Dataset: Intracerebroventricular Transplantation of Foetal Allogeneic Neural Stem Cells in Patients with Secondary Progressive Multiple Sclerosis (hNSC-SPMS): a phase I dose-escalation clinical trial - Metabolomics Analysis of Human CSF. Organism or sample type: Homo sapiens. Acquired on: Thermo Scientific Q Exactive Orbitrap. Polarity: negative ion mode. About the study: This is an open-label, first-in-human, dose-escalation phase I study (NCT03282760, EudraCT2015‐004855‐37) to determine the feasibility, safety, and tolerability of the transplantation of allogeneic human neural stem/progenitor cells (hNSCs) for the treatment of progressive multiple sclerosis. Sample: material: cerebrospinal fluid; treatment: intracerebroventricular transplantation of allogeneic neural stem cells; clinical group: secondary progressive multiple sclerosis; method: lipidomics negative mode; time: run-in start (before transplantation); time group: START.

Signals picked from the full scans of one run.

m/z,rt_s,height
232.1553,3,7.9e3
203.1185,3,7.1e3
284.1518,3,7.1e3
257.1407,4,9.2e3
225.1355,4,8.5e3
213.0778,4,7.9e3
253.1197,5,9.1e3
254.8651,5,6.8e3
344.9994,5,9.2e3
248.1042,5,8.6e3
217.0980,5,8.2e3
135.0440,5,8.0e3
324.1933,5,7.5e3
152.0456,5,6.9e3
316.1781,6,8.8e3
329.0218,6,6.9e3
276.1357,6,1.1e4
182.1009,6,8.9e3
209.1041,6,1.1e4
176.8869,6,7.5e3
215.1399,7,9.1e3
237.9927,7,7.9e3
307.1780,7,7.9e3
301.0262,7,7.6e3
314.1628,7,9.0e3
671.1000,7,8.8e3
164.0457,7,8.2e3
290.1627,8,9.6e3
225.1857,8,8.2e3
162.0188,8,7.3e3
277.1310,8,1.1e4
257.1407,8,1.0e4
195.0506,12,1.1e5
350.9015,14,1.2e5
398.9900,14,1.1e5
426.9064,15,1.2e5
770.6902,15,1.2e5
378.8941,15,1.2e5
710.7347,15,1.2e5
606.6012,15,1.2e5
645.1312,15,1.2e5
286.7724,15,1.2e5
666.5572,15,1.1e5
278.8301,15,1.1e5
204.9412,15,1.1e5
690.6011,15,9.6e4
460.8481,15,9.4e4
726.5966,15,9.3e4
406.9254,15,7.8e4
530.7588,17,1.1e5
320.8846,17,1.1e5
630.6458,17,1.1e5
738.6911,17,1.1e5
516.7249,17,1.1e5
570.6896,17,1.1e5
818.7792,17,1.1e5
714.6463,17,1.0e5
740.7719,17,1.0e5
456.7690,17,1.0e5
796.6498,17,9.8e4
308.8199,17,9.7e4
532.9545,17,9.6e4
796.7314,17,9.3e4
572.1128,17,9.1e4
610.5952,17,8.9e4
316.9871,17,8.1e4
308.7940,17,7.9e4
530.7850,17,7.5e4
430.9695,18,1.2e5
680.7323,18,1.2e5
736.6944,18,1.1e5
578.8479,18,1.0e5
326.9193,18,9.9e4
786.8625,18,8.0e4
354.9117,18,7.3e4
518.9178,19,1.1e5
670.8622,19,1.0e5
588.9422,19,1.0e5
512.9727,20,1.2e5
460.9589,20,1.2e5
673.0289,20,1.1e5
626.8538,20,1.1e5
774.9958,20,1.1e5
594.9759,20,1.0e5
391.0720,20,1.0e5
600.9212,20,9.4e4
486.8917,20,9.2e4
624.8822,20,8.2e4
200.8889,20,7.2e4
378.9559,22,1.2e5
592.9395,22,1.2e5
902.9255,22,1.0e5
524.9960,22,9.4e4
730.9306,22,9.2e4
836.9474,22,9.2e4
984.9281,22,8.7e4
796.8788,22,8.0e4
706.9684,22,8.0e4
500.9523,22,7.7e4
224.9336,22,7.3e4
